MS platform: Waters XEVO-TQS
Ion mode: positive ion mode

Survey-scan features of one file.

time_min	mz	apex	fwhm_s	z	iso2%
3.28	171.400	2.5e6	27	-	-
3.28	227.879	2.4e6	18	-	-
3.28	199.255	2.3e6	14	-	-
3.28	193.748	2.2e6	27	-	-
3.28	217.185	2.1e6	14	-	-
3.28	194.773	2.0e6	14	-	-
3.31	193.941	4.6e6	82	-	-
3.31	122.282	3.2e6	14	-	-
3.31	238.893	2.8e6	31	-	-
3.31	224.293	2.8e6	20	-	-
3.35	295.369	3.7e6	63	-	-
3.35	253.044	3.1e6	16	-	-
3.35	758.384	2.9e6	39	-	-
3.35	236.523	2.6e6	29	-	-
3.35	228.135	2.5e6	14	-	-
3.35	198.935	2.4e6	22	-	-
3.35	234.795	2.2e6	20	-	-
3.38	423.233	7.0e6	6	-	-
3.38	353.315	5.7e6	14	-	-
3.38	352.867	5.6e6	16	-	-
3.38	353.123	5.3e6	14	-	-
3.38	353.507	5.1e6	14	-	-
3.38	352.931	5.0e6	14	-	-
3.38	353.443	4.5e6	14	-	-
3.38	353.379	4.3e6	16	-	-
3.38	352.739	3.8e6	14	-	-
3.38	352.995	3.2e6	14	-	-
3.38	161.154	3.1e6	10	-	-
3.38	353.571	2.5e6	14	-	-
3.38	177.163	2.3e6	43	-	-
3.38	195.029	2.3e6	16	-	-
3.38	73.547	2.3e6	35	-	-
3.38	311.056	2.2e6	10	-	-
3.38	176.779	2.0e6	33	-	-
3.42	292.680	5.6e6	45	-	-
3.42	422.912	4.0e6	16	-	-
3.42	280.962	2.7e6	45	-	-
3.42	150.011	2.6e6	27	-	-
3.42	282.947	2.5e6	37	-	-
3.42	283.395	2.5e6	18	-	-
